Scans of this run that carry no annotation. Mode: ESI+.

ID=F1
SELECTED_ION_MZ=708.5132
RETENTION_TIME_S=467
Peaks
	551.3303;999
	607.3938;898
	663.4545;762
	495.2686;710
	608.3943;428
	664.4584;385
	552.3353;319
	496.2723;252
	439.2071;128
	706.4925;96
	706.1472;94
	553.3350;89
	665.4564;77
	609.3983;63
END

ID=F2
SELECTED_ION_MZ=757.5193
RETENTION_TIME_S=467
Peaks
	757.5198;999
	117.0956;107
	175.1370;73
	233.1792;50
	157.1088;36
	313.2012;31
	101.0766;30
	186.1267;23
	215.1476;20
	115.0807;18
	291.2203;16
	389.2458;16
	371.2406;14
	344.1853;14
END

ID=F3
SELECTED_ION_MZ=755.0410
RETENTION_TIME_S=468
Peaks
	175.1371;999
	117.0963;733
	233.1779;466
	186.1298;289
	215.1508;191
	157.1069;185
	344.1895;172
	389.2524;151
	447.2919;131
	115.0804;122
	291.2234;113
	621.4139;112
	255.1568;109
	87.0477;108
END

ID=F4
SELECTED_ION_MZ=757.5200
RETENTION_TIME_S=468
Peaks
	757.5207;999
	117.0960;141
	175.1373;82
	233.1780;70
	186.1289;40
	313.2025;25
	344.1822;23
	447.2899;21
	487.3217;21
	679.4600;21
	101.0753;20
	331.2130;18
	563.3793;16
	215.1503;15
END

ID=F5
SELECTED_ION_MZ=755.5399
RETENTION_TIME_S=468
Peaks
	175.1372;999
	117.0960;971
	233.1754;476
	291.2167;326
	99.0862;268
	186.1264;259
	563.3760;236
	331.2086;233
	737.5001;198
	81.0377;192
	487.3303;188
	176.1417;182
	157.1061;173
	603.4132;170
END

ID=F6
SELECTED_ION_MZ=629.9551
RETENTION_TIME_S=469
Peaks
	355.0715;999
	223.0676;686
	299.0656;543
	285.0127;321
	356.0722;256
	225.0456;243
	359.0281;226
	357.0713;210
	371.1067;176
	286.0132;162
	300.0684;138
	372.1029;117
	267.0004;107
	281.0516;106
END

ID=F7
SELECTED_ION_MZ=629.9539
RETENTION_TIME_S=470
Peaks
	355.0716;999
	223.0678;574
	299.0646;391
	359.0318;303
	285.0103;280
	371.1028;274
	356.0715;251
	225.0486;249
	286.0126;127
	300.0671;124
	167.0583;110
	226.0460;106
	429.0885;103
	357.0677;102
END

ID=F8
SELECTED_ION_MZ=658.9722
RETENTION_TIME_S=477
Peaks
	495.2659;999
	551.3298;671
	607.3900;394
	439.2052;345
	496.2740;101
	383.1427;73
	552.3298;73
	157.1266;65
	608.3969;40
	440.2035;36
	551.2449;32
	363.1725;24
	99.0835;23
END

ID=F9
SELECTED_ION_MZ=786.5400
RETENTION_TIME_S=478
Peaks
	786.5396;999
	175.1373;73
	117.0969;70
	233.1759;47
	429.2899;31
	186.1258;28
	291.2183;22
	234.1860;18
	331.2075;17
	487.3215;16
	81.0378;15
	157.1115;13
	124.0929;12
	679.4689;12
END

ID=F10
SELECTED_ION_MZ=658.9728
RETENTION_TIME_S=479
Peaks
	495.2668;999
	551.3318;712
	607.3937;338
	439.2056;325
	552.3365;136
	496.2676;108
	157.1263;95
	383.1487;41
	245.1169;40
	495.1942;37
	439.1504;34
	215.1679;33
	440.2121;32
END

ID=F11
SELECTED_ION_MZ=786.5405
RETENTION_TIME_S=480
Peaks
	786.5405;999
	175.1369;70
	117.0959;58
	233.1766;55
	186.1286;38
	447.2963;23
	291.2147;22
	389.2536;22
	313.1976;20
	487.3280;18
	563.3646;14
	621.4186;14
	157.1261;13
	273.1891;13
END

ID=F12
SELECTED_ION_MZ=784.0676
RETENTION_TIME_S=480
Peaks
	117.0965;999
	175.1377;889
	233.1774;512
	186.1284;358
	389.2516;336
	331.2102;283
	157.1081;270
	291.2168;228
	447.2825;209
	255.1608;204
	115.0794;193
	99.0865;191
	679.4522;189
END

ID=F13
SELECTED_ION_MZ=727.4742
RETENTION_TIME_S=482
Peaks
	727.4736;999
	685.4367;920
	686.4415;340
	87.0496;143
	687.4453;77
	704.4658;67
	261.1753;50
	195.0013;40
END

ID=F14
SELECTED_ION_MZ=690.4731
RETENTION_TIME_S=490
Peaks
	690.4728;999
	157.1259;66
	117.0944;50
	687.1356;36
	429.2817;36
	206.1418;29
	371.2523;29
END

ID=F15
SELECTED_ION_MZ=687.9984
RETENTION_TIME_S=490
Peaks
	685.4348;999
	157.1282;792
	686.4440;701
	117.0954;377
	215.1670;231
END

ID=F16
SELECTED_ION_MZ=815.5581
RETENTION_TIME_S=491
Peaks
	815.5616;999
	175.1382;72
	117.0952;70
	233.1773;53
	115.0809;34
	157.1067;33
	389.2504;31
	186.1251;22
	255.1618;21
	621.4241;17
	679.4532;15
	81.0379;15
	215.1474;14
	244.1700;13
END

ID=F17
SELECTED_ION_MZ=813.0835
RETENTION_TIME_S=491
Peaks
	117.0948;999
	175.1386;919
	447.2957;431
	233.1803;384
	186.1282;312
	661.4298;290
END

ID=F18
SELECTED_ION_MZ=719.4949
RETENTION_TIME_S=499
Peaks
	719.4941;999
	157.1286;104
	117.0968;57
	115.0798;40
	430.2896;39
END

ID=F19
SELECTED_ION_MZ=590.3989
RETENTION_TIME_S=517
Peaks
	590.4036;999
	587.5464;84
	117.0970;59
END

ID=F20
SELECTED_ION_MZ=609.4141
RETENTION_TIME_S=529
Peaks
	609.4158;999
	487.3322;45
	313.2000;39
	117.0959;38
	371.2447;36
	175.1406;31
	233.1783;29
END

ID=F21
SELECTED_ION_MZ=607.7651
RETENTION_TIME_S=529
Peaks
	117.0963;999
	233.1788;970
	516.3774;892
	605.4236;754
	175.1369;744
END

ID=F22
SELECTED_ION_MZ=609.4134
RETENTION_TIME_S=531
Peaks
	609.4152;999
	117.0945;89
	175.1396;60
	233.1786;41
	606.4230;31
	563.3696;29
	447.3007;29
	186.1286;27
END

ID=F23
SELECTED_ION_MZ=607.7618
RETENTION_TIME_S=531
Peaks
	117.0940;999
	604.4067;951
	291.2229;854
	447.2969;772
	380.2493;765
	233.1761;613
	176.0704;565
	605.4142;523
END

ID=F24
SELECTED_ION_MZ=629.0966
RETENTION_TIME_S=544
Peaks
	629.0969;999
	355.0687;92
	117.0953;71
	175.1358;62
	299.0562;49
	115.0812;48
	487.3308;37
	285.0139;35
	409.2648;34
	429.2757;34
END

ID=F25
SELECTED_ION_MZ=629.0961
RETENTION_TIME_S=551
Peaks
	629.0976;999
	233.1763;55
	355.0697;53
	447.2967;37
	186.1303;36
	117.0967;33
	175.1337;33
	380.2504;33
	371.1067;31
	291.2177;30
	389.2545;28
	285.0094;28
	342.2213;27
	563.3730;25
END

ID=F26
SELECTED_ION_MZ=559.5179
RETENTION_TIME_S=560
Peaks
	559.5195;999
	499.3860;34
END

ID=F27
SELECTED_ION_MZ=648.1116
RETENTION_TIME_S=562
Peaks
	648.1085;999
	117.0949;138
	646.4257;109
	608.4174;108
	175.1366;102
	447.2955;99
	467.3113;80
	186.1283;72
	233.1809;67
	347.1730;66
	611.8951;66
	371.2480;58
END

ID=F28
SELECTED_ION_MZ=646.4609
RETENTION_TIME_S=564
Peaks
	117.0965;999
	175.1371;500
	233.1779;441
	186.1291;432
	347.1790;282
	215.1515;261
	467.3137;261
	371.2325;241
	441.2932;226
END

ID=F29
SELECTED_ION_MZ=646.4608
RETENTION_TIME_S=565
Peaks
	117.0933;999
	175.1380;510
	313.1976;454
	389.2570;445
	429.2885;370
	291.2194;364
	608.4236;311
	186.1300;305
	255.1579;283
	157.1092;265
	347.1789;249
END

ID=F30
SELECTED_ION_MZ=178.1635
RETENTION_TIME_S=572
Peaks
	149.1246;999
	178.1641;334
	134.1012;129
	148.1170;127
	135.1075;85
	162.1338;33
	136.1158;31
	150.1255;26
END

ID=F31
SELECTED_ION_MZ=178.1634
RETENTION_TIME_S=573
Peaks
	149.1249;999
	178.1631;634
	148.1150;161
	134.1021;111
	150.1294;52
	135.1107;36
	136.1161;33
END

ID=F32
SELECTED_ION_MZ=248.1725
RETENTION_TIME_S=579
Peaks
	124.0916;999
	148.0927;228
	125.0940;130
	165.1187;98
	107.0652;79
	83.0660;31
	189.1171;23
END

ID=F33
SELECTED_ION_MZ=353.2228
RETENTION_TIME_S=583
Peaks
	230.1430;999
	148.0916;707
	124.0921;208
	231.1428;119
	149.0958;59
	254.1397;52
END

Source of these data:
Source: Staphylococcus aureus
Mass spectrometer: maXis
Preparation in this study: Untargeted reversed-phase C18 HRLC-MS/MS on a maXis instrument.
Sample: medium: RPMI; method: RP-C18 untargeted LC-MS/MS, maXis
Title: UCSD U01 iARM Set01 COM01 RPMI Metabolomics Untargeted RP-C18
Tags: UCSD U01
